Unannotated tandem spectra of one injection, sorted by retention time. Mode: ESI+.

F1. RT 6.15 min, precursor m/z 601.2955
intense [over 40%]: 365.132. moderate [10 to 40%]: 101.059; 111.043; 129.053; 163.072; 184.099; 201.109; 261.104; 343.153; 366.137.

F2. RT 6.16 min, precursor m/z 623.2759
intense [over 40%]: 165.092; 173.006; 321.238; 337.102; 343.149; 365.134; 366.137; 441.334; 603.323; 620.364.

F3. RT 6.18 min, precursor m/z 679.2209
intense [over 40%]: 365.135. moderate [10 to 40%]: 337.104; 338.106; 366.137. faint [up to 10%]: 163.073; 339.110; 367.138; 367.249; 388.341.

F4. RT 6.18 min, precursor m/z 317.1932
intense [over 40%]: 105.032; 149.058. moderate [10 to 40%]: 95.082; 107.082; 141.087; 149.130; 150.059; 175.146; 245.226; 263.235.

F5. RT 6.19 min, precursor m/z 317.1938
intense [over 40%]: 105.032; 149.057; 150.060. moderate [10 to 40%]: 97.099; 164.079; 165.126; 177.090; 193.158; 245.224; 263.234.

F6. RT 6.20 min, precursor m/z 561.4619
intense [over 40%]: 117.073; 121.100; 163.113; 257.175; 337.240; 366.132; 381.998; 521.862; 543.471; 559.310.

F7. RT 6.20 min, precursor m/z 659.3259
intense [over 40%]: 365.133. moderate [10 to 40%]: 366.138. faint [up to 10%]: 105.029; 163.072; 209.042; 293.201; 297.243; 343.153; 352.182; 377.191.

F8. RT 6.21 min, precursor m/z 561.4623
intense [over 40%]: 125.060; 149.128; 161.129; 177.117; 201.159; 229.200; 273.180; 433.401; 498.335; 527.363.

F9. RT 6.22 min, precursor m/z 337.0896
intense [over 40%]: 335.122. moderate [10 to 40%]: 135.118; 151.093; 192.044; 221.115; 235.006; 261.224; 335.221. faint [up to 10%]: 110.974; 183.129.

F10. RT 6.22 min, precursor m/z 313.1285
intense [over 40%]: 149.022; 149.058. moderate [10 to 40%]: 91.052; 105.031; 177.085; 245.223; 263.238. faint [up to 10%]: 167.030; 167.139; 273.181.

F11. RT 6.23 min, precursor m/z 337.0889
intense [over 40%]: 335.124. moderate [10 to 40%]: 137.152; 165.092; 189.118; 195.122; 221.115; 275.842; 295.161; 321.283; 335.219.

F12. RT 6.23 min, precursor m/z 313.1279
intense [over 40%]: 105.032; 149.059. moderate [10 to 40%]: 91.053; 149.021; 150.061; 177.088; 263.240; 277.215. faint [up to 10%]: 153.048; 295.217.

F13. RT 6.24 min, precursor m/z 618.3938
intense [over 40%]: 438.355. moderate [10 to 40%]: 94.062; 138.089; 156.100; 261.110; 337.102; 439.360; 456.367; 457.375; 600.409.

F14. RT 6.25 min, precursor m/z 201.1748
intense [over 40%]: 103.074; 117.089. moderate [10 to 40%]: 95.083; 97.099; 107.079; 109.101; 115.074; 145.122; 159.139; 163.145.

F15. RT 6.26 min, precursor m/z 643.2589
intense [over 40%]: 365.134. moderate [10 to 40%]: 344.352; 366.137; 641.402. faint [up to 10%]: 105.033; 149.057; 163.071; 285.151; 331.219; 367.139.

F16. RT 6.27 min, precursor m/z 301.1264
intense [over 40%]: 93.068; 95.080; 147.030; 151.152; 177.088; 179.054; 264.157; 281.050; 285.281; 291.148.

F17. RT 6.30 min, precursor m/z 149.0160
intense [over 40%]: 105.032; 121.027. faint [up to 10%]: 105.067; 106.035; 112.951; 118.081; 122.029; 124.013; 129.031; 134.040.

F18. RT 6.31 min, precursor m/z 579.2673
intense [over 40%]: 301.140. moderate [10 to 40%]: 302.143; 371.243; 499.338. faint [up to 10%]: 280.147; 405.208; 541.344; 576.400; 577.338; 577.415.

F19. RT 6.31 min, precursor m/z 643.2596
intense [over 40%]: 365.134. moderate [10 to 40%]: 149.059; 366.137. faint [up to 10%]: 277.214; 297.235; 319.226; 363.255; 367.139; 367.238; 465.325.

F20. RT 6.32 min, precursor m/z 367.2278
intense [over 40%]: 365.134. faint [up to 10%]: 241.163; 243.099; 327.194; 345.212.

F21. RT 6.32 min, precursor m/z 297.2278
intense [over 40%]: 109.100; 123.116; 169.121; 277.215; 279.229. moderate [10 to 40%]: 95.085; 127.111; 155.141; 251.234; 278.214.

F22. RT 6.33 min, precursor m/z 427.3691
intense [over 40%]: 324.324. moderate [10 to 40%]: 325.327. faint [up to 10%]: 109.099; 326.329.

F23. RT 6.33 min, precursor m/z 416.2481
intense [over 40%]: 319.281. moderate [10 to 40%]: 151.095; 320.284. faint [up to 10%]: 133.083; 239.141; 245.190; 272.163; 319.225; 328.221; 414.378.

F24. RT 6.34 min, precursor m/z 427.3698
intense [over 40%]: 324.324. moderate [10 to 40%]: 325.328. faint [up to 10%]: 301.156; 326.335; 425.287.

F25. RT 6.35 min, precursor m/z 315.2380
intense [over 40%]: 149.058. moderate [10 to 40%]: 105.033; 124.119; 169.120; 177.089; 205.192; 223.205; 261.221; 279.228; 297.239.

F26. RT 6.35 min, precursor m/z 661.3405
intense [over 40%]: 365.134. moderate [10 to 40%]: 163.073; 279.230; 309.213; 337.230; 366.139; 368.244; 505.769. faint [up to 10%]: 265.164; 567.704.

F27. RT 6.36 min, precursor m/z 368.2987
intense [over 40%]: 106.085; 366.137. moderate [10 to 40%]: 307.260; 345.207; 350.302. faint [up to 10%]: 275.198; 308.262; 327.195; 328.198; 346.220.

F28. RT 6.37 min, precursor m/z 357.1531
intense [over 40%]: 105.033; 163.074; 177.090. moderate [10 to 40%]: 119.047. faint [up to 10%]: 111.085; 140.151; 178.093; 294.933; 338.338; 355.283.

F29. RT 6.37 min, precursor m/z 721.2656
intense [over 40%]: 365.133; 379.150. moderate [10 to 40%]: 380.156. faint [up to 10%]: 177.090; 187.114; 247.202; 353.201; 368.312; 377.199; 577.304.

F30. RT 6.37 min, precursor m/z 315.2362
intense [over 40%]: 149.057. moderate [10 to 40%]: 95.082; 105.031; 183.136; 251.240; 313.212. faint [up to 10%]: 89.940; 105.071; 177.085; 223.204.

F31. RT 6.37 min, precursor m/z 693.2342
intense [over 40%]: 337.102; 379.150. moderate [10 to 40%]: 156.095; 380.154; 381.112; 691.424. faint [up to 10%]: 176.151; 209.146; 295.220; 580.025.

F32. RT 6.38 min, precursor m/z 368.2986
intense [over 40%]: 106.085; 366.138. moderate [10 to 40%]: 187.076; 307.257; 345.200; 365.135. faint [up to 10%]: 108.090; 308.280; 346.219; 350.302.

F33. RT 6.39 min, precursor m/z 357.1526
intense [over 40%]: 163.073. moderate [10 to 40%]: 91.053; 105.031; 177.089; 178.096; 338.338. faint [up to 10%]: 119.047; 293.040; 319.218; 355.282.

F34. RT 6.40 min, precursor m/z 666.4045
intense [over 40%]: 184.072. moderate [10 to 40%]: 98.983; 124.997; 365.134; 366.131; 367.243. faint [up to 10%]: 166.062; 177.095; 320.221; 663.448.

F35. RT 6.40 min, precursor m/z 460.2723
intense [over 40%]: 363.309. moderate [10 to 40%]: 195.119; 315.176; 364.314; 380.333. faint [up to 10%]: 177.109; 241.116; 323.141; 441.315; 443.322.

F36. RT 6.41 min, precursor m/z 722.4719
intense [over 40%]: 365.135; 379.149. moderate [10 to 40%]: 247.198; 337.113; 366.138; 380.153; 385.285; 423.170; 705.474; 706.484.

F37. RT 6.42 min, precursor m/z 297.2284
intense [over 40%]: 153.127; 233.224; 251.233; 261.220; 279.230. moderate [10 to 40%]: 135.115; 141.125; 257.242; 262.224; 280.232.

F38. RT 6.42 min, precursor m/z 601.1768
intense [over 40%]: 105.032; 233.074; 365.135; 422.362. moderate [10 to 40%]: 103.055; 319.217; 343.152; 366.132; 423.375; 440.383.

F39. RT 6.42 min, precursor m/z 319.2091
intense [over 40%]: 164.153; 211.208; 265.254; 285.241. moderate [10 to 40%]: 139.117; 153.122; 178.095; 207.192; 211.236; 301.121.

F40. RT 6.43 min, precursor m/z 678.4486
intense [over 40%]: 337.102; 365.133. moderate [10 to 40%]: 366.138; 661.450. faint [up to 10%]: 105.069; 247.204; 338.109; 367.246; 379.148; 380.153.

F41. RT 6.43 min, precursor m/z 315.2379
intense [over 40%]: 149.058. moderate [10 to 40%]: 105.032; 111.081; 150.060; 177.089; 205.195; 206.197; 223.205; 279.229; 297.239.

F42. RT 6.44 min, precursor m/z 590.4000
intense [over 40%]: 573.398. moderate [10 to 40%]: 133.085; 221.137; 574.399. faint [up to 10%]: 177.111; 247.224; 291.231; 307.218; 485.341; 575.406.

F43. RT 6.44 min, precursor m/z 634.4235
intense [over 40%]: 337.101; 337.234; 365.129; 617.426; 618.429. moderate [10 to 40%]: 133.086; 338.105; 454.361; 491.280; 619.422.

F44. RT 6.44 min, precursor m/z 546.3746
intense [over 40%]: 529.372. moderate [10 to 40%]: 105.032; 177.111; 247.206; 335.261; 337.101; 403.228; 404.235; 449.301; 530.377.

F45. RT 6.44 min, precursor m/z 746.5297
intense [over 40%]: 529.283; 729.526; 744.547. moderate [10 to 40%]: 89.056; 113.057; 249.028; 267.158; 327.185; 383.297; 742.896.

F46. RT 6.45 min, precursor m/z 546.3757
intense [over 40%]: 529.371. moderate [10 to 40%]: 133.083; 155.108; 177.110; 291.230; 337.104; 403.231; 530.373; 531.380. faint [up to 10%]: 223.142.

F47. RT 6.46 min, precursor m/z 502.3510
intense [over 40%]: 485.345. moderate [10 to 40%]: 133.083; 165.089; 209.114; 291.232; 315.181; 359.205; 486.346. faint [up to 10%]: 177.110; 255.155.

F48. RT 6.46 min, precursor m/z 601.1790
intense [over 40%]: 261.108; 365.136; 593.914. moderate [10 to 40%]: 105.032; 133.082; 163.074; 177.108; 319.226; 366.138; 584.415.

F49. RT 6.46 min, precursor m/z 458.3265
intense [over 40%]: 315.179; 441.320. moderate [10 to 40%]: 291.231; 316.183; 442.322. faint [up to 10%]: 121.063; 133.083; 209.116; 363.306; 364.301.

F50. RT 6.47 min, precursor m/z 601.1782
intense [over 40%]: 149.058; 163.075; 365.134. moderate [10 to 40%]: 105.032; 164.075; 233.077; 261.108; 297.233; 319.226; 381.089.

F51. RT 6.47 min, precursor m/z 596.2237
intense [over 40%]: 105.032; 149.058; 163.074. moderate [10 to 40%]: 164.077; 193.084; 221.116; 341.100; 369.132. faint [up to 10%]: 342.099; 399.142.

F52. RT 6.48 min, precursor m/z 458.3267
intense [over 40%]: 315.178; 441.318. moderate [10 to 40%]: 133.084; 177.114; 221.135; 309.086; 316.184; 413.350; 442.322; 455.369.

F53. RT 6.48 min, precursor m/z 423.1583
intense [over 40%]: 105.036; 133.081; 178.098; 187.114; 207.050; 225.145; 301.141; 337.100; 353.195; 420.282.

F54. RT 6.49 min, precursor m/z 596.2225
intense [over 40%]: 105.032; 149.058; 163.074. moderate [10 to 40%]: 193.085; 221.115; 341.099; 342.103; 369.130; 399.142. faint [up to 10%]: 164.078.

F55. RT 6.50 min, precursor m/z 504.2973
intense [over 40%]: 407.334; 424.360. moderate [10 to 40%]: 133.083; 177.113; 239.144; 408.336; 425.365; 485.344. faint [up to 10%]: 221.138; 363.301.

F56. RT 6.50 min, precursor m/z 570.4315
intense [over 40%]: 553.433; 568.443. moderate [10 to 40%]: 106.037; 133.084; 134.091; 177.114; 271.260; 371.229; 551.415; 554.438.

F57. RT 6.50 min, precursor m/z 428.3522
intense [over 40%]: 119.082; 147.116; 157.098; 287.715; 324.325; 369.304; 383.367; 393.346; 394.348; 411.363.

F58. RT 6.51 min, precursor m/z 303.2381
intense [over 40%]: 211.203; 285.242. moderate [10 to 40%]: 95.086; 96.088; 109.098; 111.117; 229.213; 286.243. faint [up to 10%]: 221.224; 249.221.

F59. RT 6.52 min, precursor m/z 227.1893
intense [over 40%]: 135.115; 139.112; 191.178; 209.188. moderate [10 to 40%]: 95.084; 111.114; 143.104; 149.130; 153.127; 192.181.

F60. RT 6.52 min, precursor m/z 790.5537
intense [over 40%]: 303.184; 339.213; 487.322; 567.386; 773.560; 788.569. moderate [10 to 40%]: 177.110; 265.145; 568.388; 774.577.

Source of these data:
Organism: Homo sapiens
Mass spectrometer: maXis
Sample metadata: material: skin swab
Project: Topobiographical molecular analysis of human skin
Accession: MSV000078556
